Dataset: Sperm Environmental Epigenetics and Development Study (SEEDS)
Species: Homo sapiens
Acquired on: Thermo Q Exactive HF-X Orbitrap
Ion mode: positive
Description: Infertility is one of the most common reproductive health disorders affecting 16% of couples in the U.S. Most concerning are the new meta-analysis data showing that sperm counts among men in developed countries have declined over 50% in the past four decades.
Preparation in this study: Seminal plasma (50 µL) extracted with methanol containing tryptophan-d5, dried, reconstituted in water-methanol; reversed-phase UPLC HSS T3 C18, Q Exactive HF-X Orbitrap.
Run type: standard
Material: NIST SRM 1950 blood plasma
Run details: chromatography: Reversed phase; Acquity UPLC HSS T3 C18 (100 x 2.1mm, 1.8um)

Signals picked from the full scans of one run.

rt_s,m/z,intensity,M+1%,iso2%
544,134.9945,4.0e5,-,-
544,226.9620,2.2e5,-,-
545,193.1313,4.5e5,-,-
545,128.9639,1.8e5,-,-
547,217.1436,5.0e6,-,-
547,203.1279,2.3e6,-,-
547,125.0963,2.2e6,-,-
547,259.0853,2.1e6,-,-
547,157.1225,1.0e6,-,-
547,185.1174,7.5e5,-,-
547,179.1044,6.0e5,-,-
547,118.1249,2.3e5,-,-
548,165.9851,1.8e6,-,-
548,126.0551,3.6e5,-,-
548,793.3892,2.9e5,-,-
548,123.9754,2.2e5,-,-
548,178.0106,2.1e5,-,-
548,137.9923,2.0e5,-,-
550,195.0654,8.1e5,-,-
550,166.9884,8.0e5,-,-
550,188.9824,2.1e5,-,-
551,131.9505,5.7e5,-,-
551,139.0698,4.5e5,-,-
551,793.5900,3.5e5,-,-
551,203.9933,2.9e5,-,-
551,253.1409,2.6e5,-,-
553,193.0838,2.6e6,-,-
553,153.0912,2.0e6,-,-
553,183.0994,1.4e6,-,-
553,143.1069,1.2e6,-,-
553,169.1201,6.4e5,-,-
553,135.9567,2.0e5,-,-
554,793.7911,3.4e5,-,-
557,243.0905,9.6e6,9,-
557,259.0628,7.1e6,11,29
557,217.0473,6.3e6,-,-
557,155.1068,5.9e6,10,-
557,173.1174,4.0e6,-,-
557,213.1098,3.9e6,-,-
557,163.0392,3.0e6,-,-
557,258.0550,2.9e6,-,-
557,237.1098,2.9e6,-,-
557,290.0812,2.7e6,-,-
557,127.1120,2.5e6,-,-
557,217.0813,2.0e6,-,-
557,137.0963,1.9e6,-,-
557,172.1334,1.9e6,-,-
557,209.1150,1.8e6,-,-
557,116.9841,1.4e6,-,-
557,211.0643,1.4e6,-,-
557,119.0857,1.4e6,-,-
557,281.0863,1.3e6,-,-
557,91.0543,1.2e6,-,-
557,275.1166,1.1e6,-,-
557,289.0960,1.1e6,-,-
557,190.1440,1.1e6,-,-
557,249.1076,1.0e6,-,-
557,263.0587,7.7e5,-,-
557,257.0702,6.8e5,-,-
557,177.0889,6.6e5,-,-
557,169.1225,6.2e5,-,-
557,229.0749,6.1e5,-,-
557,93.0700,5.3e5,-,-
557,258.0659,5.3e5,-,-
557,300.0660,4.9e5,-,-
557,253.1047,4.5e5,-,-
557,793.9910,4.1e5,-,-
557,154.1228,3.2e5,-,-
557,94.0414,2.8e5,-,-
559,235.0942,1.4e6,-,-
559,183.1018,3.1e5,-,-
559,141.0899,3.0e5,-,-
559,113.1075,2.0e5,-,-
560,168.9804,1.0e7,-,-
560,182.0237,1.0e7,-,-
560,185.0575,2.2e6,-,-
560,163.0755,2.0e6,-,-
560,235.1306,1.8e6,-,-
560,88.9685,1.1e6,-,-
560,195.1381,5.1e5,-,-
560,181.0495,3.7e5,-,-
560,202.0332,2.9e5,-,-
560,201.0735,2.1e5,-,-
560,236.9905,1.8e5,-,-
562,149.0030,1.1e6,-,-
562,86.9528,5.7e5,-,-
562,192.9908,4.8e5,-,-
562,210.0186,2.6e5,-,-
562,414.2698,2.6e5,-,-
562,324.9841,2.1e5,-,-
562,180.0513,2.0e5,-,-
562,295.1516,1.7e5,-,-
563,229.1411,3.8e6,-,-
563,267.1203,3.4e5,-,-
563,251.0062,2.7e5,-,-
563,226.9620,2.1e5,-,-
565,145.0493,4.5e5,-,-
566,134.9966,1.0e7,2,-
566,161.0963,2.7e5,-,-
566,173.9850,2.2e5,-,-
566,127.0504,2.1e5,-,-
568,127.0347,7.2e6,-,-
568,162.9894,5.1e6,-,-
568,192.9796,3.0e6,-,-
568,164.9886,6.7e5,-,-
568,149.0159,5.9e5,-,-
568,116.9884,4.2e5,-,-
568,163.9807,2.7e5,-,-
568,146.0813,1.9e5,-,-
568,174.9916,1.9e5,-,-
568,298.0820,1.6e5,-,-
570,168.9804,1.1e7,-,-
570,84.9598,9.4e6,-,-
570,163.9876,7.8e6,3,32
570,139.0548,2.6e6,-,-
570,161.9815,2.2e6,-,-
570,217.0159,1.5e6,-,-
570,120.9948,1.0e6,-,-
570,177.9928,4.5e5,-,-
570,106.9639,4.4e5,-,-
570,182.9508,2.5e5,-,-
570,190.9842,2.5e5,-,-
571,255.2108,7.3e5,-,-
571,175.9885,4.4e5,-,-
571,152.0708,3.1e5,-,-
571,191.0003,2.3e5,-,-
571,153.0076,2.3e5,-,-
571,336.9311,2.1e5,-,-
571,196.0082,2.1e5,-,-
571,313.0773,1.8e5,-,-
571,117.0547,1.8e5,-,-
571,140.1153,1.7e5,-,-
573,158.0966,2.2e5,-,-
573,104.0788,1.6e5,-,-
576,295.9278,3.4e5,-,-
576,293.1359,3.0e5,-,-
577,168.9804,1.2e7,-,-
577,182.0237,1.1e7,-,-
577,134.9966,1.1e7,-,-
577,165.0887,1.7e6,-,-
577,197.0064,1.3e6,-,-
577,311.1465,3.9e5,-,-
577,269.1358,3.0e5,-,-
577,111.0207,2.5e5,-,-
577,255.1202,2.5e5,-,-
577,196.0083,2.1e5,-,-
577,158.0871,2.0e5,-,-
577,182.9953,1.9e5,-,-
579,208.0030,7.1e5,-,-
579,149.0157,5.5e5,-,-
579,163.9806,2.5e5,-,-
579,115.0382,2.2e5,-,-
579,199.9380,1.8e5,-,-
580,84.9598,8.9e6,-,-
580,191.1044,3.0e6,-,-
580,183.1381,7.2e5,-,-
580,119.9506,5.7e5,-,-
580,306.1675,3.4e5,-,-
580,171.1017,2.3e5,-,-
580,148.0971,2.1e5,-,-
580,207.9666,2.1e5,-,-
582,134.9966,1.0e7,-,-
582,155.1068,2.1e6,-,-
582,237.1098,1.7e6,-,-
582,158.9642,1.5e6,-,-
582,122.9296,4.6e5,-,-
582,151.0017,2.7e5,-,-
582,185.1174,2.5e5,-,-
582,184.9735,2.1e5,-,-
582,160.9646,2.1e5,-,-
582,117.9349,1.9e5,-,-
582,117.9712,1.9e5,-,-
583,233.0785,9.3e6,-,-
583,165.0911,1.3e6,-,-
583,234.0550,1.2e6,-,-
583,164.9812,1.2e6,-,-
583,211.1305,3.0e5,-,-
583,163.9736,2.5e5,-,-
583,173.0247,2.1e5,-,-
583,198.9850,2.1e5,-,-
583,189.0436,1.7e5,-,-
585,116.9842,1.4e6,-,-
585,75.0805,2.2e5,-,-
586,120.9796,1.2e7,-,-
586,354.1271,9.9e6,-,-
586,183.0994,2.4e6,-,-
586,137.9930,1.9e5,-,-
588,209.1149,2.5e6,-,-
588,164.9898,6.0e5,-,-
588,128.1072,2.2e5,-,-
588,324.9841,2.2e5,-,-
588,133.0027,1.9e5,-,-
588,193.0120,1.7e5,-,-
589,89.9400,2.0e5,-,-
591,181.0496,4.4e5,-,-
591,235.0941,2.8e5,-,-
591,143.0684,2.1e5,-,-
592,318.9571,1.9e5,-,-
594,164.9876,8.7e5,-,-
594,199.1306,6.4e5,-,-
